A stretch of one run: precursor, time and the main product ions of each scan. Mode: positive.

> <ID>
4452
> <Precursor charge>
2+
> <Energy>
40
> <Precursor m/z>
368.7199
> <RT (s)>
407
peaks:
55.055,6
69.034,47
73.029,13
83.049,16
87.044,47
89.060,100
99.044,27
111.044,12
133.086,30
155.070,7

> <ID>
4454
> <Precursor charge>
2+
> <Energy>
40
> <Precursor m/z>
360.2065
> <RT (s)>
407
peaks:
55.054,10
69.034,48
73.029,16
83.049,18
87.044,48
89.060,100
99.044,28
111.044,14
133.086,21
155.070,7

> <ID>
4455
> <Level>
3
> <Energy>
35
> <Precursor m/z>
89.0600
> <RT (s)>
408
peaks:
53.969,77
60.193,76
62.586,82
65.464,74
66.888,79
74.966,100
78.496,86
81.917,79
82.854,74
86.615,74

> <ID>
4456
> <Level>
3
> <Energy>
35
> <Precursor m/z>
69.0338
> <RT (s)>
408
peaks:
51.168,96
53.783,93
57.609,87
58.367,100
58.728,94
59.126,99
59.139,96
59.751,99
62.350,91
65.151,93

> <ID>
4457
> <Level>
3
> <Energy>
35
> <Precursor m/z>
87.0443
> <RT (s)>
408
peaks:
51.514,94
53.293,92
61.540,82
64.226,83
66.040,85
71.402,81
72.929,88
78.901,100
81.001,81
83.543,82

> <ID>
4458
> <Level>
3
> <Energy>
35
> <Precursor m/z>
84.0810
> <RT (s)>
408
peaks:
55.055,7
56.050,37
82.065,6
84.081,100

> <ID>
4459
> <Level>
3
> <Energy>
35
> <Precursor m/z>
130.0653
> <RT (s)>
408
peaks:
71.277,6
82.389,5
86.970,6
97.520,6
103.055,13
130.065,100

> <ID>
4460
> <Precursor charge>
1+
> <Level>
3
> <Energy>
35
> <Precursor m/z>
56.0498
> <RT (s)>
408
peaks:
50.254,89
52.323,98
52.585,100
52.756,89

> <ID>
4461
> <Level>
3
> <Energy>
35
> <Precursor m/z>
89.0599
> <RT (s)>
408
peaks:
51.743,100
55.492,85
63.377,76
64.380,84
70.583,75
78.100,85
78.189,81
79.232,90
84.960,76
85.970,78

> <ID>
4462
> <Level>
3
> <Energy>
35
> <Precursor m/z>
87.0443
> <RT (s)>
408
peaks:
59.152,97
65.998,99
84.269,100

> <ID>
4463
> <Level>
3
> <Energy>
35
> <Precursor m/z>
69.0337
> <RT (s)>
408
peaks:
51.003,76
52.036,74
53.359,83
57.031,77
58.094,74
58.163,91
58.187,77
60.630,74
61.746,100
64.234,83

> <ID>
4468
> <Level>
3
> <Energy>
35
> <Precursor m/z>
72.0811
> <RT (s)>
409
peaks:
55.055,26
56.050,18
57.058,28
59.972,7
70.066,21
72.081,100

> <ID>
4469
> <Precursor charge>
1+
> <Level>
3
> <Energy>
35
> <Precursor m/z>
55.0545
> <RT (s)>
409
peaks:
51.449,89
53.097,96
53.191,100

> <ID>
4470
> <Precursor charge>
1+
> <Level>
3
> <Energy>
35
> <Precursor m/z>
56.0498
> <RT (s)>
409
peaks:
52.118,94
54.270,76
56.050,100

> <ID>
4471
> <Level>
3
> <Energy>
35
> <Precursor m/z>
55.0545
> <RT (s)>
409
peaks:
50.357,86
50.607,100
51.749,79
51.940,74
52.006,92

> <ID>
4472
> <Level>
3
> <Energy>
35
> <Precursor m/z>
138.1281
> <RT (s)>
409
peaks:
66.254,81
66.551,79
69.774,79
73.893,90
79.186,79
111.000,95
114.542,78
120.035,100
120.185,80
122.689,80

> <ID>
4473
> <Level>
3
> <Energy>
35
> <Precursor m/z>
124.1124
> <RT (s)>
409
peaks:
51.638,90
76.994,95
121.843,100

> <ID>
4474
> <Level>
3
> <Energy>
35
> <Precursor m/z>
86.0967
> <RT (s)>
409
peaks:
53.365,100

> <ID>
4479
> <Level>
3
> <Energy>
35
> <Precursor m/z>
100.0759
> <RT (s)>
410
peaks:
50.967,9
56.050,47
89.646,9
100.076,100

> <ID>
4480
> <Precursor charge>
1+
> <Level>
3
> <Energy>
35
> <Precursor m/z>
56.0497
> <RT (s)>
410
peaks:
51.591,42
51.912,38
56.050,100

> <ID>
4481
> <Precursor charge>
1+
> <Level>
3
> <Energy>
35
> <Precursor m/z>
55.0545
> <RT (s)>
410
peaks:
50.804,69
51.084,71
52.270,100

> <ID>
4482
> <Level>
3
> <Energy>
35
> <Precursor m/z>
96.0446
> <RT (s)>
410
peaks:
68.050,8
76.069,5
96.044,100

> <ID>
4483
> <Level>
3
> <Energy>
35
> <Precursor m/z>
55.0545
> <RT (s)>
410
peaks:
52.250,100
53.408,96

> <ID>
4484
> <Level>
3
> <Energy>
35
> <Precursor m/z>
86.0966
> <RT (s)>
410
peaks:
52.721,79
53.950,77
59.403,77
63.488,84
64.246,88
67.125,100
67.925,83
75.528,78
78.421,77
82.767,79

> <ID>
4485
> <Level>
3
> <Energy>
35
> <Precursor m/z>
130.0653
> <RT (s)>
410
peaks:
77.039,9
87.627,4
103.054,39
103.813,3
130.065,100

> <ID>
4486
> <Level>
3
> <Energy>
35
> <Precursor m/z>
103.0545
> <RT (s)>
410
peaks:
65.444,24
77.039,100
95.050,50
103.054,94

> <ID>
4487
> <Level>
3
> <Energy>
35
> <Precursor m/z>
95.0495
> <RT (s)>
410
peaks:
55.934,99
60.984,95
61.329,96
63.085,92
71.348,89
71.388,89
82.667,90
83.791,90
87.182,99
90.743,100

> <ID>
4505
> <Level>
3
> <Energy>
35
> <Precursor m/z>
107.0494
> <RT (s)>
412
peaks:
55.018,28
77.039,96
79.054,50
83.133,23
95.050,73
107.049,100

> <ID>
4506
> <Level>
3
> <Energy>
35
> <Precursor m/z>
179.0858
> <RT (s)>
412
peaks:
55.560,11
59.938,12
84.383,11
148.179,24
179.085,100

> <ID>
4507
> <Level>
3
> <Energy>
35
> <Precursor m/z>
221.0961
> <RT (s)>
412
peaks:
64.376,6
148.172,14
178.077,17
178.275,24
193.101,38
200.267,7
202.079,9
203.086,43
221.096,100

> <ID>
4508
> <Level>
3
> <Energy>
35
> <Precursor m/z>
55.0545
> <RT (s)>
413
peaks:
51.023,100
53.173,44

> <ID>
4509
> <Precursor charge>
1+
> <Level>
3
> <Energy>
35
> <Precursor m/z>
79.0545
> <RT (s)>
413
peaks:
51.023,48
57.989,23
68.196,24
77.039,100
79.054,35

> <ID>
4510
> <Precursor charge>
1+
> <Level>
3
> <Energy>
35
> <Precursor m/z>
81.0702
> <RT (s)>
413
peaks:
50.269,100
54.170,81
66.774,92
73.603,80
79.054,87

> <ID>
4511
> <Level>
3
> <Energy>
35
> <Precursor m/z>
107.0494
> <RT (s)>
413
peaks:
55.850,58
65.473,50
77.039,100
90.811,62
95.049,59
107.050,96

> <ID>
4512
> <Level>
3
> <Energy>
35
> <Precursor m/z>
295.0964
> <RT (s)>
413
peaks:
89.812,19
148.160,36
148.186,67
161.012,22
178.274,100
249.098,20

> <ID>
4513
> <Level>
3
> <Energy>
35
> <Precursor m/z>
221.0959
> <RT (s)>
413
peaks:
55.846,14
62.526,16
118.405,14
143.150,15
178.079,20
193.101,34
203.086,45
221.097,100

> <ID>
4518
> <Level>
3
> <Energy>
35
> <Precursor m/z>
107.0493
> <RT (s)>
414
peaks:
56.616,48
60.645,41
71.130,38
77.039,80
79.054,61
95.050,100
107.050,76

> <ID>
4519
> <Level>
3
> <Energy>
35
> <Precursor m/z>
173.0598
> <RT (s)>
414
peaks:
66.467,35
111.933,38
148.174,77
173.061,100

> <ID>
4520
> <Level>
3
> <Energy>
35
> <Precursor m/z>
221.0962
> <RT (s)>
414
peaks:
85.485,17
121.325,18
139.192,16
148.170,23
158.668,17
178.265,52
178.304,38
193.101,29
203.085,49
221.099,100

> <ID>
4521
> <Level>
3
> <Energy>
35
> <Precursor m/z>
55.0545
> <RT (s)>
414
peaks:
50.453,82
51.023,100
52.362,78
53.243,82
53.257,83

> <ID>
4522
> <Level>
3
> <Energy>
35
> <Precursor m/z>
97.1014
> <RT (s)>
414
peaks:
75.802,90
94.133,100

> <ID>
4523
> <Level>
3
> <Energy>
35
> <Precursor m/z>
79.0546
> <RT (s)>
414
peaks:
57.151,37
77.039,100

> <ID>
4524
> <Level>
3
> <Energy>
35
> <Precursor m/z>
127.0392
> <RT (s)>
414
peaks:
53.039,11
78.424,4
109.028,5
127.039,100

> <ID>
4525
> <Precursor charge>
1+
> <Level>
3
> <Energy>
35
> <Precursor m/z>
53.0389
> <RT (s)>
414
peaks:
52.043,84
53.039,100

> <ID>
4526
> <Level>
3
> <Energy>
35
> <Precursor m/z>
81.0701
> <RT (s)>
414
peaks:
53.039,72
79.055,100
81.070,66

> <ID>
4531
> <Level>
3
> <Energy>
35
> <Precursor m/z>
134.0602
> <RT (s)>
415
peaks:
50.106,8
79.054,17
97.101,8
105.034,24
106.065,48
116.050,9
134.060,100

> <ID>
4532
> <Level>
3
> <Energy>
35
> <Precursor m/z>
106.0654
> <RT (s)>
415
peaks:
53.008,7
57.664,6
77.039,62
79.054,45
95.049,24
106.065,100

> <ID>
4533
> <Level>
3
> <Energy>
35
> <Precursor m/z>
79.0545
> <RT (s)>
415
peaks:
50.796,8
51.023,21
58.110,8
77.039,100
79.055,33

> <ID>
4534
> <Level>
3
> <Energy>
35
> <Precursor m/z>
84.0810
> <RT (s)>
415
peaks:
55.054,6
56.050,40
69.058,3
82.065,8
84.081,100

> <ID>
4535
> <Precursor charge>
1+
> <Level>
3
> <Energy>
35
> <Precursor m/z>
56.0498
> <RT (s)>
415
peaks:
52.649,79
52.806,100
52.812,78
53.038,92

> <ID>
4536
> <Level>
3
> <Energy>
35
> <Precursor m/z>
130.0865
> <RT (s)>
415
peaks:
53.024,89
70.935,100

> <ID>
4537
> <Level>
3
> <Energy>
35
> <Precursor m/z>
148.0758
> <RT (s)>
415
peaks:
82.571,22
93.063,22
106.066,68
130.067,28
148.076,100

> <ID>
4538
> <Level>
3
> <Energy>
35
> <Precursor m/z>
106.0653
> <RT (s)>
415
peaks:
67.907,6
77.039,26
79.054,28
106.065,100

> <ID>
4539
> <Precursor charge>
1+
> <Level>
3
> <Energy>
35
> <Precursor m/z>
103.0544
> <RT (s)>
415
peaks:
53.480,17
77.039,100
95.049,34
103.055,58

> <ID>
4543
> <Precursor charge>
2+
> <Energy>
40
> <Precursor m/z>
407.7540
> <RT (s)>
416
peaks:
57.034,10
73.029,8
87.045,11
89.060,100
99.045,5
101.060,14
127.656,3
133.086,30
178.282,13
202.079,4

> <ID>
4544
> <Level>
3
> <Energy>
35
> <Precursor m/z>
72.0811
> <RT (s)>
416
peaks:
55.055,21
56.050,12
57.058,31
70.065,16
72.081,100

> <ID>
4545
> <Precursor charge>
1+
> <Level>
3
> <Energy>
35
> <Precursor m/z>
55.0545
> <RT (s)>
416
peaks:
50.675,83
53.101,98
53.242,100

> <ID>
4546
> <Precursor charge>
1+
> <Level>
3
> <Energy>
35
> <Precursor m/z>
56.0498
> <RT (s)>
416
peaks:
52.316,83
56.050,100

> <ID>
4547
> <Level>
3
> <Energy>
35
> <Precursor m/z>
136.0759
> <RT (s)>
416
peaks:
54.693,42
73.564,42
77.039,100
91.055,95
95.049,68
102.473,41
136.077,64

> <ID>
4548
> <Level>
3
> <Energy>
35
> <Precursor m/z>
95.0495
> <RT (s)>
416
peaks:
64.239,62
77.039,100

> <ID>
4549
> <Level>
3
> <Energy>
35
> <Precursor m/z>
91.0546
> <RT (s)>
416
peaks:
56.684,28
65.039,71
69.680,30
91.055,100

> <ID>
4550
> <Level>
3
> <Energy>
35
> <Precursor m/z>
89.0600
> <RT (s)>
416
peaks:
53.023,85
58.026,70
65.027,81
65.835,72
66.178,72
74.598,72
76.546,70
82.443,71
83.062,100
85.076,75

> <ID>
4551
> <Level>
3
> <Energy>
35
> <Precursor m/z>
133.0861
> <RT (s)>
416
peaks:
54.075,100

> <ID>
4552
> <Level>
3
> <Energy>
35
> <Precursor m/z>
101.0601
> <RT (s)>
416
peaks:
56.287,100
66.198,90

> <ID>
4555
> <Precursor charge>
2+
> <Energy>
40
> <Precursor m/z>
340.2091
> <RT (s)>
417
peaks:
55.055,100
73.029,45
80.055,8
83.086,58
87.044,8
89.060,73
102.068,5
126.092,87
133.086,18
178.284,20

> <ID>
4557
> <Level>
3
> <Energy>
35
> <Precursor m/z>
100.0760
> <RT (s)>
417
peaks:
53.556,9
56.050,42
82.065,13
100.076,100

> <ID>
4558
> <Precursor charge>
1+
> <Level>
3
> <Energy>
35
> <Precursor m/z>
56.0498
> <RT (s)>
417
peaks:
50.579,35
51.735,40
53.341,33
53.820,34
56.050,100

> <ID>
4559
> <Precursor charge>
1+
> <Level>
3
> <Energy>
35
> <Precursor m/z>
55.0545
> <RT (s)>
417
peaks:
52.271,77
53.351,100

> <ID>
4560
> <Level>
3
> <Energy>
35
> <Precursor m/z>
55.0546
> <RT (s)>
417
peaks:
55.141,100

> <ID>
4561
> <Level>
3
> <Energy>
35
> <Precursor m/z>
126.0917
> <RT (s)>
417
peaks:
55.055,100
65.692,7
100.424,7

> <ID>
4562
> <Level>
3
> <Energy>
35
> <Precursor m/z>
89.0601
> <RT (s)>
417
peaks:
52.138,79
86.103,100

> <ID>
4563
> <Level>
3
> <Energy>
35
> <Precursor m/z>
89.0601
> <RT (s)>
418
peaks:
54.661,100
75.772,91

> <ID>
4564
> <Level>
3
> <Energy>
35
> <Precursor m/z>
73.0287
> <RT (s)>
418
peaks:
54.260,100
54.538,87

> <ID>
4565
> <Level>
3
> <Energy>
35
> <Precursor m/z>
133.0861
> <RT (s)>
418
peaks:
56.133,96
104.192,100
104.875,89

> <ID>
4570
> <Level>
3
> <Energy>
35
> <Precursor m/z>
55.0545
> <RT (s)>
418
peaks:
53.803,100
54.242,87

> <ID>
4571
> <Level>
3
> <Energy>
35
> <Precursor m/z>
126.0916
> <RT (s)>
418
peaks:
55.055,100
61.809,3
66.903,3
72.310,3

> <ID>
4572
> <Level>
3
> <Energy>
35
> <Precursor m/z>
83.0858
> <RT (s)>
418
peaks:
55.055,100
62.270,9

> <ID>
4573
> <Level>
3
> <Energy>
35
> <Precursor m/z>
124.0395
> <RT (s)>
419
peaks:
78.034,31
78.244,5
80.050,52
82.714,6
96.045,11
109.673,7
124.039,100

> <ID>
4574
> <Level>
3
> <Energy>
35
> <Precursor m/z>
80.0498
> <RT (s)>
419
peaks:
51.500,2
53.039,18
66.657,2
80.050,100

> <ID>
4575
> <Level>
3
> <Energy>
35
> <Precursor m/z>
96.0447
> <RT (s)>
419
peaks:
68.050,9
78.034,17
96.045,100

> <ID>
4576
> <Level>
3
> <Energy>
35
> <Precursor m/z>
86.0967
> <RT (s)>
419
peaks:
56.595,78
59.760,73
86.096,100

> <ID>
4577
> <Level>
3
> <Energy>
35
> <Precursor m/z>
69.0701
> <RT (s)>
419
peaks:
52.210,97
53.693,82
56.869,91
60.387,80
64.768,90
65.100,99
65.897,100

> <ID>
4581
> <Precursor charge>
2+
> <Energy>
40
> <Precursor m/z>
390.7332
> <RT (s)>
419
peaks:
59.049,4
69.034,45
73.029,11
83.049,15
87.044,44
89.060,100
99.044,26
111.044,11
133.086,30
155.071,7

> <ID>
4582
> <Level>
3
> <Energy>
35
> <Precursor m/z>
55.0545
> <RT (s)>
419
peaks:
50.926,100

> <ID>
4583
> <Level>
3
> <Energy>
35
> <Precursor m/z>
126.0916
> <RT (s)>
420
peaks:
50.011,26
55.055,100
79.054,24
86.848,25

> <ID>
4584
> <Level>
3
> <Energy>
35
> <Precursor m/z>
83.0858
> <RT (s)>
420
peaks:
55.054,100
55.940,44
59.142,39
59.432,37
63.037,41
67.992,42
77.973,38
78.450,40
79.737,36
80.597,39

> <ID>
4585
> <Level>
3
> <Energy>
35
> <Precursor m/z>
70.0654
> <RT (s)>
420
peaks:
65.164,8
70.065,100

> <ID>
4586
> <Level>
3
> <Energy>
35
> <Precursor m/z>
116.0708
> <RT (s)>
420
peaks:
68.904,89
69.835,100
69.845,100

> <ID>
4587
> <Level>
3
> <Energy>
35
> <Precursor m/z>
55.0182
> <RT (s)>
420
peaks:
50.028,95
50.388,89
51.000,88
52.366,84
52.452,100

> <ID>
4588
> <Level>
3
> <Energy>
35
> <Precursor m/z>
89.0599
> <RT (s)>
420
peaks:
54.956,99
60.065,86
60.672,100
63.966,80
67.300,89
69.884,78
75.159,85
77.093,77
80.999,79
87.527,94

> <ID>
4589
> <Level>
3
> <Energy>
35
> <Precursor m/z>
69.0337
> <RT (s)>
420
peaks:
51.477,64
52.360,52
53.947,63
55.757,72
59.662,66
61.502,69
62.927,60
69.034,100

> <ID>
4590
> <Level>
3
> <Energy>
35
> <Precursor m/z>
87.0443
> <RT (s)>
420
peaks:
67.427,100
67.919,86
84.136,87

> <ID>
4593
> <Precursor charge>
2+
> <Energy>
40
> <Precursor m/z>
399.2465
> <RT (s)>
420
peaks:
69.034,43
73.029,9
83.049,12
87.044,44
89.060,100
99.044,24
111.044,9
133.086,27
155.071,6
178.286,10

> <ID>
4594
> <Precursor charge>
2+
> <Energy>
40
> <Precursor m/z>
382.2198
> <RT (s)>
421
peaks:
69.034,50
73.029,15
83.049,17
87.044,40
89.060,100
99.044,28
111.045,11
133.086,24
155.070,6
178.283,10

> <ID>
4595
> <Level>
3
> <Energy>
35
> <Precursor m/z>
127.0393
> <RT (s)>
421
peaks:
53.039,11
109.028,11
127.039,100

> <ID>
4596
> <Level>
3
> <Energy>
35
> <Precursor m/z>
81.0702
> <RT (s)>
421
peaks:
53.039,100
81.070,65

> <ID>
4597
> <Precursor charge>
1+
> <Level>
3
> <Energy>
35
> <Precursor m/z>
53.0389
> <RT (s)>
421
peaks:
51.023,100

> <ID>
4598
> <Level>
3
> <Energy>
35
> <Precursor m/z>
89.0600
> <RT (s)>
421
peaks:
54.939,93
58.588,98
58.869,88
59.446,91
59.538,91
64.888,90
68.252,89
74.505,100
77.089,89
82.931,99

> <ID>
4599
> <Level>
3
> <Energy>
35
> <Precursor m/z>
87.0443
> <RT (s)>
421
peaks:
50.002,80
78.114,100

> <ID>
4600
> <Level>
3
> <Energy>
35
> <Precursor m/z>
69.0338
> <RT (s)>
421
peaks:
58.608,100
64.719,90

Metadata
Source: Homo sapiens
MS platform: Thermo Fusion Tribrid Orbitrap
Study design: Untargeted metabolomics of human feces was used to find candidate activators of the aryl hydrocarbon receptor produced by gut microbiota. Feces came from people at risk for cardiovascular disease in a crossover feeding trial with defined diets.
This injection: extract: 80% methanol with 0.1% formic acid; material: feces; chromatography: Reversed phase; BEH C18 column (2.1 × 100 mm, 1.7 µm particle size; ); treatment: defined diet
Project: Global profiling for human feces
